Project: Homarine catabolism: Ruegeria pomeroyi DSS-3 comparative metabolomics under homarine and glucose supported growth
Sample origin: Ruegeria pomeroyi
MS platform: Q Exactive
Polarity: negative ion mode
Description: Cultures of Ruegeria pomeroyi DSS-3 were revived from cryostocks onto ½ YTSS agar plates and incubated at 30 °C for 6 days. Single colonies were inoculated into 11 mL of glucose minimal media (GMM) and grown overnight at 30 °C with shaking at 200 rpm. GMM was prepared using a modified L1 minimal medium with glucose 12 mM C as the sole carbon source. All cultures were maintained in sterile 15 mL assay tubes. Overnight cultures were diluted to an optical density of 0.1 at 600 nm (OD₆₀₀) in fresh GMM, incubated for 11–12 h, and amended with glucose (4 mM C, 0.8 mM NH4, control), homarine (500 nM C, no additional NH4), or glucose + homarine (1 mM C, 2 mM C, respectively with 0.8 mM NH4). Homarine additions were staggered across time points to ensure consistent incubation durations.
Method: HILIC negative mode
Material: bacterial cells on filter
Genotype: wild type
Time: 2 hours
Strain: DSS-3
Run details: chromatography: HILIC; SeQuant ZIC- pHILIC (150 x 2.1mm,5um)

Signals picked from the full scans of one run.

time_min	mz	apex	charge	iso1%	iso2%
3.62	157.0861	3.5e4	-	-	-
3.63	78.9177	5.1e4	-	-	-
3.63	84.0442	4.1e4	-	-	-
3.65	112.0392	2.1e5	-	-	-
3.65	168.9985	7.7e4	-	-	-
3.67	120.0555	2.5e5	-	-	-
3.68	111.0552	1.5e5	-	-	-
3.68	332.0111	7.0e4	-	-	-
3.68	161.0824	5.6e4	-	-	-
3.68	127.0501	5.1e4	-	-	-
3.68	123.0665	3.9e4	-	-	-
3.70	110.9745	3.0e5	-	-	-
3.70	61.0263	4.9e4	-	-	-
3.71	86.0599	8.4e4	-	-	-
3.71	119.0603	4.6e4	-	-	-
3.71	123.9009	4.5e4	-	-	-
3.71	100.0028	3.8e4	-	-	-
3.73	168.0658	1.2e5	-	-	-
3.76	87.0075	1.3e5	-	-	-
3.76	129.0546	4.3e4	-	-	-
3.76	157.0112	4.2e4	-	-	-
3.76	133.0589	3.7e4	-	-	-
3.78	226.9036	4.4e4	-	-	-
3.78	61.0043	4.3e4	-	-	-
3.79	84.9499	2.1e5	-	-	-
3.79	61.0143	4.6e4	-	-	-
3.81	72.0078	6.1e4	-	-	-
3.81	121.0031	4.0e4	-	-	-
3.82	194.0754	6.1e4	-	-	-
3.82	274.0933	4.3e4	-	-	-
3.84	226.8993	4.8e4	-	-	-
3.86	115.0389	8.3e4	-	-	-
3.86	155.0010	4.7e4	-	-	-
3.87	115.0024	3.8e4	-	-	-
3.87	156.9431	3.8e4	-	-	-
3.89	61.0013	1.3e5	-	-	-
3.89	215.0919	5.8e4	-	-	-
3.90	163.0755	1.1e5	-	-	-
3.90	206.1625	4.7e4	-	-	-
3.90	134.9720	4.4e4	-	-	-
3.90	265.1572	3.7e4	-	-	-
3.92	202.0727	5.3e4	-	-	-
3.92	61.0367	4.3e4	-	-	-
3.92	71.0125	3.6e4	-	-	-
3.92	68.9945	3.6e4	-	-	-
3.92	152.0455	3.5e4	-	-	-
3.94	133.0509	1.6e5	-	-	-
3.94	135.0665	1.0e5	-	-	-
3.94	72.9918	7.7e4	-	-	-
3.94	170.9959	6.5e4	-	-	-
3.94	94.0285	5.4e4	-	-	-
3.94	173.0458	5.4e4	-	-	-
3.94	187.0618	5.0e4	-	-	-
3.94	164.0456	4.2e4	-	-	-
3.94	211.0969	3.9e4	-	-	-
3.94	146.0349	3.8e4	-	-	-
3.95	140.0094	5.3e4	-	-	-
3.95	90.0085	4.4e4	-	-	-
3.95	87.0187	4.4e4	-	-	-
3.95	165.0771	3.4e4	-	-	-
3.98	66.0084	1.2e5	-	-	-
3.98	248.0798	5.2e4	-	-	-
3.98	127.0502	3.7e4	-	-	-
4.00	76.9868	8.0e4	-	-	-
4.00	69.0081	7.0e4	-	-	-
4.00	292.8914	6.9e4	-	-	-
4.00	119.0239	4.3e4	-	-	-
4.02	258.9210	4.8e4	-	-	-
4.02	146.0237	4.1e4	-	-	-
4.02	113.0313	3.9e4	-	-	-
4.03	61.0165	6.4e4	-	-	-
4.03	84.0271	5.2e4	-	-	-
4.03	234.9321	4.0e4	-	-	-
4.03	140.0454	3.9e4	-	-	-
4.03	76.0108	3.7e4	-	-	-
4.05	192.0519	6.1e4	-	-	-
4.05	122.9664	3.4e4	-	-	-
4.08	108.9950	7.0e4	-	-	-
4.08	126.9039	3.8e4	-	-	-
4.09	80.9156	4.7e4	-	-	-
4.09	164.0820	3.7e4	-	-	-
4.11	146.0349	5.7e4	-	-	-
4.11	155.9459	5.0e4	-	-	-
4.11	135.0553	4.2e4	-	-	-
4.11	120.0192	3.8e4	-	-	-
4.13	90.0085	6.4e4	-	-	-
4.13	208.9340	4.4e4	-	-	-
4.14	162.0776	6.5e4	-	-	-
4.14	161.0823	6.4e4	-	-	-
4.14	156.0558	3.7e4	-	-	-
4.14	206.0464	3.7e4	-	-	-
4.16	186.0777	1.2e5	-	-	-
4.16	147.0666	1.2e5	-	-	-
4.16	160.0507	3.9e4	-	-	-
4.16	84.0191	3.9e4	-	-	-
4.16	216.0884	3.7e4	-	-	-
4.17	144.0556	7.5e4	-	-	-
4.17	336.8985	4.5e4	-	-	-
4.17	190.0727	4.2e4	-	-	-
4.17	98.0347	3.6e4	-	-	-
4.21	221.1542	1.0e5	-	-	-
4.21	115.0024	3.8e4	-	-	-
4.22	114.9333	3.9e4	-	-	-
4.24	61.1154	1.8e5	-	-	-
4.24	61.0359	9.6e4	-	-	-
4.24	211.2772	3.8e4	-	-	-
4.25	61.0020	1.4e5	-	-	-
4.25	174.9539	9.5e4	-	-	-
4.27	310.9019	1.1e5	-	-	-
4.27	225.0890	4.9e4	-	-	-
4.27	161.0823	4.9e4	-	-	-
4.28	90.0085	6.3e4	-	-	-
4.28	187.0617	5.6e4	-	-	-
4.28	119.0603	4.6e4	-	-	-
4.28	174.0776	4.2e4	-	-	-
4.28	126.0297	4.1e4	-	-	-
4.28	133.0396	3.8e4	-	-	-
4.28	212.8766	3.7e4	-	-	-
4.28	118.0035	3.5e4	-	-	-
4.28	116.0341	3.4e4	-	-	-
4.30	173.9566	1.4e5	-	-	-
4.30	61.0162	7.7e4	-	-	-
4.30	226.8944	5.2e4	-	-	-
4.32	101.0232	5.4e4	-	-	-
4.32	133.0590	4.0e4	-	-	-
4.32	127.0501	3.9e4	-	-	-
4.33	130.0400	1.9e5	-	-	-
4.33	173.0457	6.9e4	-	-	-
4.33	116.0242	4.5e4	-	-	-
4.33	160.0506	4.1e4	-	-	-
4.35	129.0182	4.4e4	-	-	-
4.35	474.2856	4.4e4	-	-	-
4.35	164.0344	4.3e4	-	-	-
4.35	89.0133	4.0e4	-	-	-
4.36	232.9242	2.1e5	-	-	-
4.38	61.0365	4.0e4	-	-	-
4.38	135.9699	3.8e4	-	-	-
4.40	194.9392	1.1e5	-	-	-
4.40	132.0192	3.7e4	-	-	-
4.41	123.9009	4.8e4	-	-	-
4.43	294.1791	4.7e4	-	-	-
4.43	61.0045	3.9e4	-	-	-
4.46	76.9867	7.5e4	-	-	-
4.46	134.0460	6.1e4	-	-	-
4.46	80.9156	3.7e4	-	-	-
4.47	127.0501	3.5e4	-	-	-
4.47	200.0936	3.4e4	-	-	-
4.49	61.0157	7.4e4	-	-	-
4.49	72.0078	4.8e4	-	-	-
4.49	157.0113	4.1e4	-	-	-
4.49	110.0428	3.5e4	-	-	-
4.51	126.0296	4.0e4	-	-	-
4.54	226.8880	4.7e4	-	-	-
4.55	122.0348	1.5e5	-	-	-
4.55	123.0187	5.7e4	-	-	-
4.55	135.0553	5.4e4	-	-	-
4.55	94.0285	3.8e4	-	-	-
4.55	87.0187	3.6e4	-	-	-
4.55	152.0456	3.6e4	-	-	-
4.57	121.0508	3.0e5	-	-	-
4.57	163.0616	2.5e5	-	-	-
4.57	133.0509	2.3e5	-	-	-
4.57	134.0349	2.2e5	-	-	-
4.57	148.0506	1.8e5	-	-	-
4.57	131.0352	1.7e5	-	-	-
4.57	175.0617	1.5e5	-	-	-
4.57	135.0665	1.2e5	-	-	-
4.57	202.0727	1.0e5	-	-	-
4.57	189.0774	7.6e4	-	-	-
4.57	190.0728	6.8e4	-	-	-
4.57	61.0166	6.8e4	-	-	-
4.57	133.0396	6.7e4	-	-	-
4.57	146.0349	6.2e4	-	-	-
4.57	200.0936	6.0e4	-	-	-
4.57	187.0615	5.6e4	-	-	-
4.57	165.0772	5.0e4	-	-	-
4.57	119.0238	5.0e4	-	-	-
4.57	133.0590	4.0e4	-	-	-
4.57	164.0820	3.8e4	-	-	-
4.59	236.9508	5.4e4	-	-	-
4.59	61.0270	5.2e4	-	-	-
4.59	225.0889	3.4e4	-	-	-
4.60	261.0961	1.8e5	-	-	-
4.60	160.0507	3.9e4	-	-	-
4.60	140.0454	3.5e4	-	-	-
4.62	162.0776	5.6e4	-	-	-
4.62	137.0458	3.6e4	-	-	-
4.66	205.1592	2.3e5	-	-	-
4.66	61.0260	4.8e4	-	-	-
4.68	71.0126	3.4e4	-	-	-
4.73	66.0084	1.1e5	-	-	-
4.73	138.0298	4.0e4	-	-	-
4.74	391.9081	5.1e4	-	-	-
4.76	63.9913	1.4e5	-	-	-
4.76	171.1018	5.1e4	-	-	-
4.76	337.3311	3.7e4	-	-	-
4.77	126.9039	1.3e5	-	-	-
4.77	116.0341	4.4e4	-	-	-
4.77	237.9501	4.1e4	-	-	-
4.79	61.0163	8.3e4	-	-	-
